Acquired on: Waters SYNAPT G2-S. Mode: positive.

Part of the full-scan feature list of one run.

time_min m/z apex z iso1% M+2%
1.25 104.008 6.2e2 - - -
1.25 181.934 3.7e2 - - -
1.25 192.939 3.3e2 - - -
1.25 275.875 1.5e2 - - -
1.25 199.181 1.3e2 - - -
1.25 302.816 1.1e2 - - -
1.25 194.906 1.0e2 - - -
1.27 161.012 2.2e2 - - -
1.27 197.900 1.4e2 - - -
1.27 330.841 1.1e2 - - -
1.27 140.964 1.1e2 - - -
1.31 142.966 4.6e2 - - -
1.31 152.056 2.9e2 - - -
1.31 183.921 2.5e2 - - -
1.31 247.890 1.9e2 - - -
1.31 166.959 1.7e2 - - -
1.31 242.886 1.4e2 - - -
1.31 365.102 1.2e2 - - -
1.32 181.932 3.3e2 - - -
1.32 279.865 1.9e2 - - -
1.32 624.133 1.6e2 - - -
1.34 176.983 2.0e2 - - -
1.34 380.792 7.1e1 - - -
1.35 191.940 6.2e2 - - -
1.35 183.113 2.0e2 - - -
1.35 140.968 1.7e2 - - -
1.35 114.963 1.7e2 - - -
1.35 112.978 1.0e2 - - -
1.37 173.078 2.0e2 - - -
1.38 234.931 2.8e2 - - -
1.38 161.096 2.6e2 - - -
1.38 136.062 2.5e2 - - -
1.38 138.990 1.9e2 - - -
1.38 245.876 1.9e2 - - -
1.38 363.789 1.8e2 - - -
1.38 177.126 1.7e2 - - -
1.39 193.904 4.5e2 - - -
1.39 141.983 4.3e2 - - -
1.39 175.918 3.9e2 - - -
1.39 156.042 2.7e2 - - -
1.39 262.859 2.6e2 - - -
1.39 210.931 2.5e2 - - -
1.39 293.852 1.7e2 - - -
1.41 112.956 2.8e2 - - -
1.41 96.938 2.6e2 - - -
1.41 152.980 1.8e2 - - -
1.41 252.902 1.5e2 - - -
1.42 214.916 5.8e2 - - -
1.42 131.950 2.7e2 - - -
1.42 280.096 2.5e2 - - -
1.42 144.982 1.1e2 - - -
1.44 192.948 4.6e2 - - -
1.44 138.972 3.9e2 - - -
1.44 189.935 3.5e2 - - -
1.44 179.915 2.9e2 - - -
1.44 103.955 2.0e2 - - -
1.44 290.856 1.1e2 - - -
1.45 184.885 3.6e2 - - -
1.45 195.929 2.7e2 - - -
1.45 201.887 2.5e2 - - -
1.45 126.986 1.9e2 - - -
1.45 392.815 1.4e2 - - -
1.45 140.990 1.1e2 - - -
1.45 186.991 9.3e1 - - -
1.47 114.966 3.1e2 - - -
1.47 197.925 2.1e2 - - -
1.47 165.910 2.1e2 - - -
1.47 134.942 1.6e2 - - -
1.47 177.960 1.5e2 - - -
1.47 224.946 6.6e1 - - -
1.51 94.966 2.7e2 - - -
1.51 154.983 1.9e2 - - -
1.51 296.842 1.6e2 - - -
1.52 241.882 4.3e2 - - -
1.52 109.969 2.8e2 - - -
1.52 111.984 1.4e2 - - -
1.54 624.627 2.2e2 - - -
1.54 247.884 2.1e2 - - -
1.54 92.966 1.5e2 - - -
1.54 194.905 1.2e2 - - -
1.54 287.911 8.6e1 - - -
1.55 114.964 2.6e2 - - -
1.55 141.935 2.3e2 - - -
1.55 247.861 2.0e2 - - -
1.55 161.096 1.8e2 - - -
1.55 142.962 1.7e2 - - -
1.55 99.964 1.5e2 - - -
1.55 150.913 1.4e2 - - -
1.55 181.988 8.9e1 - - -
1.55 228.898 7.2e1 - - -
1.57 295.839 1.6e2 - - -
1.57 154.975 1.2e2 - - -
1.57 244.865 1.0e2 - - -
1.58 193.905 4.3e2 - - -
1.58 209.928 3.1e2 - - -
1.58 191.932 2.8e2 - - -
1.58 192.940 2.2e2 - - -
1.58 168.956 1.7e2 - - -
1.58 202.895 1.5e2 - - -
1.59 298.833 1.9e2 - - -
